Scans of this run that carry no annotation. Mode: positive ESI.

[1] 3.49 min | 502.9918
74.9169 40
87.8891 45
98.0316 40
140.0906 39
141.1372 40
154.8411 44
196.9419 43
231.7556 41
263.7816 42
322.6557 42
328.1900 70
364.0245 45
439.1545 50
485.2014 100

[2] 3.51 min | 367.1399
90.0785 11
95.0126 11
138.0776 18
188.2012 11
194.8398 11
251.2785 11
291.0787 19
301.8265 11
321.1476 18
335.1244 39
335.1602 51
349.1395 74
349.1764 100
359.9859 11

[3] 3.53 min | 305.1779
86.0266 10
99.0142 10
102.1235 11
165.0659 19
186.1771 13
245.0915 100
277.1167 13
287.1372 41
291.1135 11

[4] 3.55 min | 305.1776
55.9794 38
77.0911 38
148.9364 42
150.0012 41
164.1879 33
165.0694 39
212.1407 36
245.0908 100
258.1165 36
277.1202 39
285.1404 71
287.1376 61

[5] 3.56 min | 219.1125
145.1010 3
149.0959 2
159.0912 100
159.1153 4
160.0752 88
163.0750 3
173.0956 7
173.1320 3
177.1018 77
191.0683 3
191.0827 2
191.1043 5
201.0682 2
201.1023 36

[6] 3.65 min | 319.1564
101.0591 25
139.0753 23
157.0858 38
257.1379 76
259.1086 33
273.1215 24
287.1037 35
301.1181 100
301.1542 26

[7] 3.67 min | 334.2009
306.1341 1
316.1201 1
316.1566 1
316.1923 2
334.2027 100

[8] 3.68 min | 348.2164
330.1378 1
330.1736 1
330.2110 1
348.2185 100

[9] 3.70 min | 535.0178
74.9949 42
95.9231 27
107.0032 29
110.1076 30
211.9780 29
329.1384 30
375.1578 51
407.4287 29
430.6799 31
500.5783 36
500.8182 31
517.1802 100

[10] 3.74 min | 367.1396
188.0812 2
322.1387 100

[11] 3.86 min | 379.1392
206.1001 6
305.1152 8
315.0977 7
319.1300 8
319.1695 11
333.1445 10
347.1247 38
347.1624 100
361.1055 8
361.1390 18
361.1782 38
361.2156 12
364.0239 7
371.2365 7

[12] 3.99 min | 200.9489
119.0235 1
172.9527 4
177.0693 2
200.9476 100

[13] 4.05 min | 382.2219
53.0395 2
54.9564 2
76.9660 2
78.9345 2
89.9798 2
96.9145 2
118.0487 2
131.8927 2
227.1019 2
229.7647 2
322.1324 2
382.2271 100

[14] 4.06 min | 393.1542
319.1273 24
329.1408 25
333.1425 40
343.1288 29
347.1187 23
347.1584 55
348.1476 17
357.1379 16
357.1797 19
361.1403 55
361.1784 28
375.1119 18
375.1546 100
375.1941 34

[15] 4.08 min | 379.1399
305.1118 4
315.1249 4
318.1342 4
319.1277 9
319.1679 6
329.1107 5
333.1403 9
335.1615 4
347.1261 19
347.1606 17
361.1418 17
361.1756 17
361.2139 6
379.1430 100

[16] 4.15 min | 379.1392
273.1134 4
315.1267 7
319.1276 9
319.1674 8
329.1123 5
329.1505 5
333.1426 9
333.1849 5
347.1239 22
347.1628 30
361.1396 26
361.1808 19
361.2184 9
379.1433 100

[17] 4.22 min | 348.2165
316.1899 4
348.2171 100

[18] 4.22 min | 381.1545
229.1589 5
300.0642 5
301.0699 89
307.1332 6
321.1132 5
321.1471 7
335.1648 8
349.1406 20
349.1812 16
353.1432 5
363.1587 19
363.1983 12
363.2321 6
381.1515 100

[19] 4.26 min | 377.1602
285.1481 24
299.1282 24
303.1333 24
313.1445 44
317.1091 37
317.1457 37
331.1246 39
331.1613 61
333.1782 29
345.1070 45
345.1445 80
359.1156 55
359.1549 100
359.1964 30

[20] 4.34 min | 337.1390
217.0971 4
241.0965 8
242.0799 6
244.0971 4
245.0911 100
259.1073 21
269.0927 3
270.0752 5
277.1177 16
287.1015 39
291.1319 3
305.1120 38
319.1636 3
337.1413 80

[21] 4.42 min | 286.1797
156.0111 1
258.0518 6
286.1791 100

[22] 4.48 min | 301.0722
286.0467 1
301.0703 100

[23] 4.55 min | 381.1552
52.9388 34
84.0484 42
119.0337 48
228.7776 43
236.7429 39
335.8954 48
349.0940 100
359.0345 62

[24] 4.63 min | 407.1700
156.8438 5
183.9020 4
206.0013 5
301.1452 4
322.0311 6
347.1587 4
361.1281 7
361.1674 6
375.1540 9
379.6633 4
389.1234 6
389.1651 12
389.2080 8
407.1714 100

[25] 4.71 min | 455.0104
100.0320 24
102.1171 25
106.9956 23
164.1060 81
201.1366 26
220.1327 100
220.9534 51
222.2071 23
276.1526 28
306.9099 23
314.6868 25
411.1833 27
436.1890 78
437.1821 49

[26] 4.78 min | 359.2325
56.9217 4
69.9674 4
70.0360 4
70.9467 4
152.0334 5
205.1341 7
215.1156 5
269.2523 4
290.1804 4
323.0189 5
359.2365 100

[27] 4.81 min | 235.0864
235.0197 1
235.0560 18
235.0865 100
235.1329 2
235.1507 3

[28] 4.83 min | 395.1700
100.9637 5
109.0647 5
271.1332 7
321.2542 5
335.1653 7
349.1757 10
351.1396 5
359.1558 8
359.2355 5
363.1555 9
377.1779 16
377.2438 21
383.9972 17
395.1673 100

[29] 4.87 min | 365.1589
255.1148 8
287.1331 6
301.1436 5
305.1481 5
315.1324 10
319.1599 5
323.1606 4
333.1438 12
337.1439 6
337.1789 5
347.1188 5
347.1557 12
347.2313 32
365.1557 100

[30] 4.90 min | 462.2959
61.9928 2
83.0177 2
95.9416 1
125.8900 2
152.0341 2
186.1767 2
241.8504 2
251.1756 2
263.1935 2
330.9481 2
338.6921 2
392.3792 2
462.3021 100

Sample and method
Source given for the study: environmental samples
MS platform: LTQ Orbitrap Elite
Preparation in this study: Seawater dissolved organic matter extracted by PPL solid-phase extraction; DDA LC-MS/MS in positive mode on an LTQ Orbitrap Elite.
Extract: PPL solid-phase extraction
Material: seawater dissolved organic matter
Method: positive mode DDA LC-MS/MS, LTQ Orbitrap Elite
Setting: coastal pier, diel sampling
Title: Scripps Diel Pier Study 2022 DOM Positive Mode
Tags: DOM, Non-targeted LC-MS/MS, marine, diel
